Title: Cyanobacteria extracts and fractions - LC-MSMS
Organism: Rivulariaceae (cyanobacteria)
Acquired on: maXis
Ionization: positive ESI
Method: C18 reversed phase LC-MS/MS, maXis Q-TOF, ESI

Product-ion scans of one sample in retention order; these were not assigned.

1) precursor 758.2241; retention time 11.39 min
#MZ	Relative intensity
149.0194	2588
167.0315	2302
225.0246	2664
239.0786	3867
281.0384	4233
299.0487	10000
300.0496	2839
341.0065	1621
355.0598	3625
359.0191	5366
360.0189	1923
415.0291	3674
429.0811	2556
503.1025	2710

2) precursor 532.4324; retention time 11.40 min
#MZ	Relative intensity
90.9415	165
158.9406	660
226.9314	357
233.0266	116
261.0572	109
476.3703	1649
477.3740	319
478.3749	139
504.3513	155
504.4023	3464
505.4073	1047
506.4056	266
529.3610	114
532.4329	10000

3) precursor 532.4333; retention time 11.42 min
#MZ	Relative intensity
90.9434	441
158.9395	898
159.9485	149
190.9462	110
476.3676	1979
477.3735	606
504.4016	3997
505.4023	976
529.3698	119
532.4344	10000

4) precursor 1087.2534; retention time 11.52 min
#MZ	Relative intensity
447.0876	1516
521.1074	5688
522.1082	1912
523.1030	1461
541.1195	4934
542.1213	2202
543.1150	1677
595.1292	1475
615.1401	1937
1017.2682	10000
1018.2673	8477
1019.2645	7251
1020.2661	4878
1021.2671	1863

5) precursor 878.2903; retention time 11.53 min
#MZ	Relative intensity
163.0372	139
164.0360	102
181.0495	278
223.0450	106
237.0627	10000
238.0634	2194
239.0606	1016
240.0604	219
299.0479	135
311.0849	696
312.0881	287
385.1071	106

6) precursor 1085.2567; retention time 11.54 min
#MZ	Relative intensity
447.0881	1191
521.1072	4143
522.1104	2103
523.1022	1071
541.1176	3813
542.1234	1776
543.1182	1060
595.1259	1366
615.1374	1392
1017.2676	10000
1018.2673	8013
1019.2642	6880
1020.2666	3892
1021.2645	2085

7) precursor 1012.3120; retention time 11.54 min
#MZ	Relative intensity
223.0461	1161
237.0629	6514
238.0653	1290
284.9981	1219
299.0502	3489
355.0609	10000
356.0603	2830
357.0596	2321
359.0199	3059
371.0921	4661
372.0935	1820
429.0830	4131
430.0837	1725
445.1154	1901

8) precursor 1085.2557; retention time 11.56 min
#MZ	Relative intensity
447.0847	1875
467.0965	1776
521.1072	4753
522.1068	1862
541.1193	4641
542.1213	2664
543.1178	1355
595.1303	1544
615.1418	1743
1017.2679	10000
1018.2659	9595
1019.2677	7529
1020.2674	4998
1021.2632	2341

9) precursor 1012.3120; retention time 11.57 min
#MZ	Relative intensity
237.0632	6025
238.0636	1218
284.9966	1187
299.0497	2991
355.0606	10000
356.0609	3833
357.0587	1455
359.0200	4084
360.0215	1220
371.0921	4185
372.0934	1853
429.0826	3997
430.0836	1399
445.1158	1857

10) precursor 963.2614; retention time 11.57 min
#MZ	Relative intensity
167.0328	2837
221.0655	2659
225.0240	3613
239.0767	6729
281.0390	3313
299.0496	9214
300.0516	3687
341.0068	3484
355.0594	10000
356.0599	3528
359.0200	9644
360.0201	2600
415.0318	3252
429.0823	6538

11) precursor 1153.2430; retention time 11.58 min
#MZ	Relative intensity
447.0811	135
521.1102	339
541.1125	218
596.1307	142
1017.2686	9941
1018.2677	10000
1019.1526	138
1019.2657	9277
1020.2631	4407
1021.2609	2874
1022.2611	497
1023.2606	309
1040.2322	140

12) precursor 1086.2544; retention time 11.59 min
#MZ	Relative intensity
447.0876	1698
467.0968	1715
521.1077	4673
522.1068	1870
523.1060	1298
541.1198	4771
542.1187	2178
595.1298	1552
615.1382	1376
1017.2654	10000
1018.2682	8726
1019.2661	7979
1020.2681	4526
1021.2632	2756

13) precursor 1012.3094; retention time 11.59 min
#MZ	Relative intensity
237.0623	5732
238.0634	1328
281.0376	1221
284.9953	1130
299.0491	3240
355.0606	10000
356.0613	3301
357.0579	1797
359.0196	2939
371.0926	3977
372.0930	1225
429.0816	3958
430.0816	1785
445.1151	2134

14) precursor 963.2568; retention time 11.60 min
#MZ	Relative intensity
149.0188	2301
167.0327	1995
225.0255	3723
239.0779	6328
281.0375	4006
299.0495	10000
300.0496	2742
341.0078	2166
355.0603	7676
356.0629	2440
359.0188	6284
415.0307	2900
429.0813	5239
430.0840	2434

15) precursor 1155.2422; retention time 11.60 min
#MZ	Relative intensity
162.9772	101
447.0803	105
521.1083	281
522.1127	108
1017.2701	10000
1018.2688	9902
1019.2658	7368
1020.2639	4351
1021.2644	2585
1022.2689	1112
1023.2498	475
1153.2373	136
1155.2375	160

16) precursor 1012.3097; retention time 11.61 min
#MZ	Relative intensity
223.0456	1667
237.0621	6602
238.0629	1613
284.9966	1455
299.0487	3516
355.0599	10000
356.0613	3569
357.0576	1904
359.0196	3669
371.0920	4390
372.0935	1548
429.0819	4414
430.0813	1735
445.1135	1774

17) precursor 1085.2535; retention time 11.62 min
#MZ	Relative intensity
447.0848	2217
467.0967	1710
521.1066	4507
522.1097	2006
541.1184	5015
542.1189	2661
543.1173	1844
595.1286	1644
615.1378	1843
1017.2655	10000
1018.2667	9766
1019.2655	9072
1020.2673	5034
1021.2601	2028

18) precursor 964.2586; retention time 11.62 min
#MZ	Relative intensity
149.0192	3076
167.0320	2869
221.0652	3264
225.0247	3665
239.0779	7295
281.0369	3191
299.0492	10000
355.0598	8931
356.0624	2617
359.0192	7124
360.0208	2532
415.0294	3586
429.0827	6255
430.0826	2294

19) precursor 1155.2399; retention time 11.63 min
#MZ	Relative intensity
521.1087	164
522.1077	131
541.1182	237
595.1292	190
615.1287	109
1017.2652	9790
1018.2654	10000
1019.2648	8975
1020.2648	4932
1021.2653	2891
1022.2625	1256
1023.2552	740
1153.2672	175

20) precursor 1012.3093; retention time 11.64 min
#MZ	Relative intensity
237.0619	5859
238.0636	1085
284.9956	1431
299.0488	4133
355.0602	10000
356.0610	2954
357.0591	1941
359.0184	3235
360.0186	1125
371.0921	3999
372.0933	1192
429.0817	3916
430.0829	1648
445.1153	1792

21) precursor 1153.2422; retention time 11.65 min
#MZ	Relative intensity
355.0607	247
357.0681	204
372.0971	150
374.0952	133
431.0764	136
521.1091	220
1017.2657	10000
1018.2684	8110
1019.1410	140
1019.2679	8032
1020.2684	5176
1021.2643	2036
1022.2548	651
1023.2667	314

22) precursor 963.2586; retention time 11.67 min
#MZ	Relative intensity
149.0199	2642
167.0316	2971
221.0670	3152
225.0246	3459
239.0787	5537
281.0378	3525
299.0495	10000
300.0495	2439
341.0081	3201
355.0606	7485
359.0196	6841
360.0221	2047
415.0296	3389
429.0818	4812

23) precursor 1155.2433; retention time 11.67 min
#MZ	Relative intensity
356.0627	141
521.1059	297
522.1013	151
1017.2664	10000
1018.2676	8755
1019.2657	8013
1020.2664	4719
1021.2630	2415
1022.2543	1144
1023.2497	337
1024.2631	187
1151.2731	158
1152.2946	299
1153.2792	323

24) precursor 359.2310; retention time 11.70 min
#MZ	Relative intensity
114.9831	375
357.2044	464
359.2325	10000

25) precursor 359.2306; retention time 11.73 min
#MZ	Relative intensity
358.6002	547
359.2317	10000

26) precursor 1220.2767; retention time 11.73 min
#MZ	Relative intensity
467.0968	3635
541.1179	10000
542.1174	5200
543.1198	3831
615.1320	3035
617.1371	1562
655.1312	3528
656.1325	1678
729.1481	1587
1151.2866	7202
1152.2913	6675
1153.2892	6812
1154.2880	4695
1155.2866	3223

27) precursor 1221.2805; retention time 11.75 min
#MZ	Relative intensity
467.0984	3582
541.1187	10000
542.1165	5693
543.1194	4309
615.1381	3245
616.1402	1931
655.1342	3560
656.1322	2072
657.1356	1503
1151.2870	7148
1152.2910	7134
1153.2921	6763
1154.2914	4604
1155.2814	2766

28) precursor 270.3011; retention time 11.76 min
#MZ	Relative intensity
83.0513	1732
86.0621	548
182.1677	596
186.2009	3359
187.2010	645
226.2345	2812
227.2401	773
268.2852	580
270.3017	10000

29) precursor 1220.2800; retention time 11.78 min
#MZ	Relative intensity
467.0977	2649
541.1198	10000
542.1194	4763
543.1191	3896
615.1370	3958
616.1389	1931
617.1393	1661
655.1301	2460
656.1329	1799
1151.2919	5840
1152.2882	6230
1153.2905	6348
1154.2881	4534
1155.2887	2793

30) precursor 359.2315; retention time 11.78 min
#MZ	Relative intensity
359.2298	10000
